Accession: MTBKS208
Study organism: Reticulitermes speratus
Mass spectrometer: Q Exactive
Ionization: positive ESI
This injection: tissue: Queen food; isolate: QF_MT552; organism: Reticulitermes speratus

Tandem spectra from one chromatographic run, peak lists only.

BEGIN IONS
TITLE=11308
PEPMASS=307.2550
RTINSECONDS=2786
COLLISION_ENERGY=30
69.0707 40
70.0740 17
71.0498 4
71.0772 2
111.1174 100
112.1207 77
113.1241 28
199.1698 3
200.1733 4
201.1756 7
END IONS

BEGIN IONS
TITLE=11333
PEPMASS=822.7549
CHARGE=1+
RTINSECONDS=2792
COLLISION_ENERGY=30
95.0861 80
109.1022 89
167.0380 65
255.2847 70
418.6504 79
552.1708 100
627.0765 85
790.5923 94
END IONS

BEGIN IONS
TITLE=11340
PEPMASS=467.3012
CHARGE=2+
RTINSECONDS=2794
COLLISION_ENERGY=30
74.4243 7
75.1278 8
83.6968 8
89.0604 100
91.5903 17
91.5959 13
131.0703 12
133.0863 70
173.2687 10
177.1127 27
367.2603 9
562.3652 9
563.2263 10
800.0434 10
END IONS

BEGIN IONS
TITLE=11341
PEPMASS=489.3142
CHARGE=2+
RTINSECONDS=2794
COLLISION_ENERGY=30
69.3677 10
71.8854 10
73.0292 14
80.0554 11
80.7330 11
89.0606 100
91.5900 24
91.5957 22
95.0865 12
120.8229 11
133.0863 62
136.4088 11
136.9953 12
139.4561 14
140.1003 11
144.3444 12
151.3389 12
177.1131 25
182.2398 12
203.2210 11
329.1763 15
340.8005 14
425.7932 13
426.0849 13
446.4264 15
504.3927 14
586.9581 13
766.8337 15
944.7474 14
END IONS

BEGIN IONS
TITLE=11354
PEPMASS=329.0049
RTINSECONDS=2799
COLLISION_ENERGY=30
98.9847 100
116.9950 3
159.0421 4
174.9924 13
176.9897 4
184.9698 6
END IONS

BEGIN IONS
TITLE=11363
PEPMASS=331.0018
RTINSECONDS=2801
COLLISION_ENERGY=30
98.9848 100
111.0809 4
116.9945 4
138.8665 4
149.0240 4
154.0810 4
174.9929 6
176.9902 12
211.9193 4
223.0645 13
227.1284 4
END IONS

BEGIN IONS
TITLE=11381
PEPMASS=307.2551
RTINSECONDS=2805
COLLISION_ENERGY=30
55.0550 3
57.0707 2
69.0708 38
70.0740 14
71.0499 3
111.1174 100
112.1207 80
113.1241 27
114.1274 2
199.1696 4
200.1730 5
201.1759 5
END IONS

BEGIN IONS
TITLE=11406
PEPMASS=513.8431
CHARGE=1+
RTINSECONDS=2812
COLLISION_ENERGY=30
64.9508 61
89.0606 86
213.2334 73
426.7984 100
498.5699 80
END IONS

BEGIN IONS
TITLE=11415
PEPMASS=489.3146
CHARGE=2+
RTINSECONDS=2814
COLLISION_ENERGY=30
68.1908 16
69.1835 13
84.1276 16
84.2523 15
85.8509 15
89.0604 100
91.5916 22
91.5969 15
101.7166 14
114.7817 14
124.0812 21
126.1570 15
133.0859 79
177.1133 36
326.1433 20
401.9797 19
596.2325 18
764.2987 23
835.7005 21
END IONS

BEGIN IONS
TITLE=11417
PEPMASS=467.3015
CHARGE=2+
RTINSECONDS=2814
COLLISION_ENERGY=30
76.7292 10
80.4559 10
86.9998 11
87.0446 23
89.0606 100
91.5930 47
97.1821 11
102.0681 13
115.1547 12
124.0807 13
133.0862 94
159.4119 12
159.6844 11
168.5643 12
177.1125 23
207.5893 11
434.6674 13
614.5667 12
813.6627 17
END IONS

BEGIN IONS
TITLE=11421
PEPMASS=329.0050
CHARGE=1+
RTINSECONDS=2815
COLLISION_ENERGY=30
98.9847 100
116.9950 2
159.0423 4
174.9923 13
176.9900 5
184.9696 6
END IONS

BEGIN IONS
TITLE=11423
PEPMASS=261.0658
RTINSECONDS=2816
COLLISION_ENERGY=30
72.9378 3
90.9482 5
113.9642 9
116.0536 3
118.9425 7
128.9513 3
129.0550 2
131.9743 4
135.9457 22
136.9536 9
140.9632 3
141.9590 31
147.0652 3
148.9904 3
149.0237 2
153.9563 23
157.1228 6
158.9743 15
159.9475 10
159.9695 40
160.9896 6
162.9696 3
163.9770 4
169.0865 3
177.9567 100
177.9921 5
179.0007 13
185.9856 9
189.9929 5
196.0040 3
202.0161 9
205.0159 3
208.0038 3
217.9880 18
220.0044 12
221.0479 4
END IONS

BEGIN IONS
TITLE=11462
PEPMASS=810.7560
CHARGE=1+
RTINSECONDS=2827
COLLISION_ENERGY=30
68.0958 56
71.0862 85
74.0926 52
81.0704 66
94.0461 43
96.9160 51
120.8430 51
204.1461 59
269.1919 51
348.1266 57
514.7181 68
530.6987 64
537.4885 100
766.7596 68
END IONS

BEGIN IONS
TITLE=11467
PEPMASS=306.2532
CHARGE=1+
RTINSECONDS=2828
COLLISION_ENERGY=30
69.0707 36
70.0740 15
71.0499 3
111.1174 100
112.1207 84
113.1240 8
199.1697 4
200.1731 8
201.1754 2
END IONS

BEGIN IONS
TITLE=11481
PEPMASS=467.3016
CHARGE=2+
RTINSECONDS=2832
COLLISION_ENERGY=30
70.9094 10
74.7726 11
87.0444 12
87.8801 12
88.5791 10
89.0605 100
91.5921 47
94.1725 12
104.9365 11
108.0484 13
124.0810 15
124.8123 12
133.0862 84
137.9029 11
177.1127 30
179.1707 14
179.5761 12
204.9056 14
226.9304 12
242.3351 12
411.4175 13
653.6706 13
770.4202 14
811.4890 12
908.7717 14
END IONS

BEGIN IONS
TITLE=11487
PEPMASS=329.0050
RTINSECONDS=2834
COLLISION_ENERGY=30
98.9848 100
159.0423 4
174.9929 11
176.9902 6
184.9697 4
END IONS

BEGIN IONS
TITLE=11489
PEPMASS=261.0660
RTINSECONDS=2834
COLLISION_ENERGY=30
72.9378 3
90.9485 6
101.0605 3
102.9485 3
113.9641 7
118.9429 9
125.9619 2
129.0551 2
131.9745 4
135.9457 20
136.9538 9
141.9589 29
146.9624 2
149.0236 3
153.9562 20
157.1229 4
158.9748 15
159.9474 11
159.9695 41
160.9899 7
162.9696 4
163.9770 4
169.0863 3
173.9977 3
177.9568 100
177.9921 4
178.9603 3
179.0004 15
185.9850 9
189.9932 5
196.0036 3
201.0220 2
202.0162 9
205.0163 5
217.9880 19
220.0036 14
END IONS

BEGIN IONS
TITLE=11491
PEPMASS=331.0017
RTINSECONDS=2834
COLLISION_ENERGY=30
82.0185 3
95.0863 4
98.9847 100
123.0806 3
125.8899 3
127.0751 3
159.0428 4
160.9323 3
169.0871 4
174.9922 4
176.9894 7
203.1287 4
223.0637 10
END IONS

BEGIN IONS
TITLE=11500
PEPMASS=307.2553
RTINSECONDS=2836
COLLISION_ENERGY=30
55.0549 3
57.0706 2
69.0708 37
70.0741 16
71.0772 3
111.1175 100
112.1208 79
113.1241 28
171.1383 2
199.1698 2
200.1728 5
201.1755 7
END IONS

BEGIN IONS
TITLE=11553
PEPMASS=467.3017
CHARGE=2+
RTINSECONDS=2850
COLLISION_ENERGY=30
80.0554 16
81.3297 10
87.0451 14
89.0605 100
91.5942 40
93.9433 10
102.0688 16
111.8638 10
116.9029 12
124.0814 13
133.0863 80
177.1125 33
194.4582 12
247.6385 13
253.0672 11
340.7995 13
469.2516 12
702.7059 13
END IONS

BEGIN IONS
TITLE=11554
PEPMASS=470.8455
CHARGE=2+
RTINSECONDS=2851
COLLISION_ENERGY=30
69.1737 25
91.5932 71
107.3111 26
309.0616 33
320.7923 36
338.8042 100
630.5753 31
774.5868 31
END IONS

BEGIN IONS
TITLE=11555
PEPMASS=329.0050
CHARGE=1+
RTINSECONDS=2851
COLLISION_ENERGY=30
98.9848 100
159.0421 3
174.9924 10
176.9897 5
184.9697 4
END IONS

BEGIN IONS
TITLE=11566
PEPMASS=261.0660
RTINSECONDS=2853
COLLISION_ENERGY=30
69.0707 2
90.9484 4
102.9484 2
107.9506 2
108.9592 2
113.0603 2
113.9643 8
118.9433 7
131.9743 4
135.9458 18
136.9536 8
141.9589 27
144.9590 2
153.9564 21
157.1228 6
158.9748 15
159.9474 10
159.9696 34
160.9895 6
162.9691 3
163.9773 3
172.9904 2
173.9985 4
175.9629 2
177.9568 100
177.9921 3
178.9604 3
179.0004 13
185.9850 9
186.9920 2
189.9932 7
196.0033 2
202.0162 8
217.9882 22
220.0039 15
221.0474 4
END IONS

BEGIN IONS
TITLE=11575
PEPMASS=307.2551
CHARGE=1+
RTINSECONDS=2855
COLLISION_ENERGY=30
55.0551 3
69.0708 33
70.0742 16
71.0498 3
71.0773 4
111.1175 100
112.1208 84
113.1241 31
199.1705 2
200.1736 5
201.1757 7
285.0280 2
END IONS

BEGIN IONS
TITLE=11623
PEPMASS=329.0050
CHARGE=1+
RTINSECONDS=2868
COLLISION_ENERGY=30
98.9847 100
159.0422 6
174.9930 11
176.9899 5
184.9695 5
END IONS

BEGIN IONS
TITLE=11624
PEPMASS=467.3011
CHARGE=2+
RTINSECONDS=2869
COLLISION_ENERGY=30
69.0705 11
70.1556 12
70.5434 10
73.0292 16
75.3567 11
79.1302 12
80.0553 17
89.0606 100
91.5907 45
133.0860 97
177.1129 29
267.9328 15
319.4904 12
472.1877 13
791.5649 13
END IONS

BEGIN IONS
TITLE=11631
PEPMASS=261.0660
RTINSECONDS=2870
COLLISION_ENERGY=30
72.9375 2
90.9483 3
113.9644 7
118.9431 7
129.0555 2
130.9790 3
131.9744 4
135.9458 18
136.9540 6
141.9588 26
145.9657 2
149.0239 3
153.9563 16
157.1230 6
158.9746 15
159.9468 10
159.9694 32
160.9899 5
162.9692 4
163.9770 3
169.0865 3
173.9984 3
177.9567 100
179.0002 13
185.9855 7
189.9933 5
196.0027 2
202.0163 7
205.0169 3
217.9881 17
220.0034 16
END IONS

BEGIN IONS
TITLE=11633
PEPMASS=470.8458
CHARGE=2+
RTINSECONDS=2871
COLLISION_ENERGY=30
91.5909 65
91.5960 32
98.9033 24
127.4735 24
142.4862 21
157.9113 26
300.8235 25
311.6288 24
338.8039 100
356.8148 32
384.0041 26
492.3240 24
522.5260 27
556.9125 31
570.3001 24
592.8505 32
595.6529 25
685.1328 31
858.9412 26
END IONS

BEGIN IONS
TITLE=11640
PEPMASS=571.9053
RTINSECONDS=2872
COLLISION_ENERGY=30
65.0689 47
71.0348 48
153.1162 58
348.8486 57
374.0127 57
379.8062 61
424.8020 100
466.9879 69
END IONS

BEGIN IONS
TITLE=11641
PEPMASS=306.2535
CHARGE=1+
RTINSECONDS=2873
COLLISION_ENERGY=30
69.0707 36
70.0741 16
71.0499 3
111.1175 100
112.1207 86
113.1241 8
199.1696 3
200.1731 8
201.1759 2
END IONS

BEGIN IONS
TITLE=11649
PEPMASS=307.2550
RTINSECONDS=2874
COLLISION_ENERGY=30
55.0551 2
57.0708 2
69.0708 42
70.0741 16
71.0499 3
71.0773 3
111.1174 100
112.1208 74
113.1240 29
199.1696 3
200.1733 5
201.1762 7
285.0284 3
END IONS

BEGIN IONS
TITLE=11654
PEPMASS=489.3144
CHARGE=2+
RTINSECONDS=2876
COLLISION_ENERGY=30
70.8722 20
89.0605 100
91.5897 57
91.5956 61
93.3228 21
101.3540 25
133.0863 78
148.8048 24
176.7641 23
177.1117 50
208.4463 26
375.9865 30
497.9257 27
END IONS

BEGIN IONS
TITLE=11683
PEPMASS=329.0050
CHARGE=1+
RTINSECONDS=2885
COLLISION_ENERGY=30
98.9847 100
159.0423 7
174.9921 11
176.9898 4
184.9696 4
END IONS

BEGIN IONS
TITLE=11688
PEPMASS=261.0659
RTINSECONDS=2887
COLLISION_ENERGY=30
72.9378 3
90.9482 5
101.0601 2
113.0604 3
113.9641 5
116.0533 3
118.9431 5
128.9510 2
131.9742 3
135.9457 19
136.9536 9
141.9589 29
144.9586 2
153.9562 22
157.1225 8
158.9749 12
159.9469 11
159.9696 36
160.9903 9
162.9697 3
163.9773 3
170.9748 2
173.9976 3
177.9567 100
177.9908 3
178.9601 3
179.0002 13
185.9849 8
189.9924 6
196.0032 3
202.0166 9
205.0164 3
208.0040 3
217.9883 20
220.0037 16
221.0475 3
END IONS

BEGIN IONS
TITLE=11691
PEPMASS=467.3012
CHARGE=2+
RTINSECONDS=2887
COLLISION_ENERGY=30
71.5134 12
72.3009 13
89.0606 100
91.5909 52
105.5380 13
126.5609 12
131.3395 11
133.0862 91
152.1837 13
155.1000 15
164.1051 17
176.5462 14
177.1127 54
214.3628 14
320.5345 15
611.0024 20
689.2153 20
783.1021 15
929.2440 16
END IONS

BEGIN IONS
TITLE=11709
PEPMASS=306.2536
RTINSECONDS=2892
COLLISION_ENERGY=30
69.0707 37
70.0740 16
71.0499 3
111.1174 100
112.1207 87
113.1240 9
199.1696 4
200.1730 9
201.1760 2
END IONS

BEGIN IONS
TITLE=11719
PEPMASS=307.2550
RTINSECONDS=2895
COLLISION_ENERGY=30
55.0550 3
57.0707 3
69.0707 41
70.0740 21
71.0497 3
71.0771 3
111.1174 100
112.1207 82
113.1241 29
171.1384 3
199.1700 2
200.1731 5
201.1763 7
END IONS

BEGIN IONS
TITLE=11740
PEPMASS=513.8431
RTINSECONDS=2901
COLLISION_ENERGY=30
52.0760 34
74.0980 38
195.8486 44
218.1444 47
243.1619 52
272.0660 65
303.8866 54
336.8028 95
373.2791 47
426.7965 100
END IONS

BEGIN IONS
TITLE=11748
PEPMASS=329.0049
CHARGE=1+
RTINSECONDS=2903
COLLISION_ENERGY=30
98.9847 100
159.0421 6
174.9925 7
176.9899 4
184.9698 4
END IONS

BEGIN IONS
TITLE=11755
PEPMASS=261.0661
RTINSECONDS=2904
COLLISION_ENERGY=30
72.9380 4
90.9482 5
101.0600 3
111.0444 3
113.0606 3
113.9639 7
118.9431 5
129.0554 2
131.9744 3
135.9458 17
136.9539 6
141.9590 29
149.0236 3
153.9565 21
157.1227 6
158.9746 18
159.9469 11
159.9695 36
160.9893 6
162.9696 3
163.9771 3
170.9748 2
172.9906 3
175.9625 2
177.9567 100
177.9905 2
178.9610 2
179.0006 11
185.9847 9
189.9932 7
196.0043 3
202.0165 9
205.0163 3
208.0035 2
217.9882 23
220.0038 17
END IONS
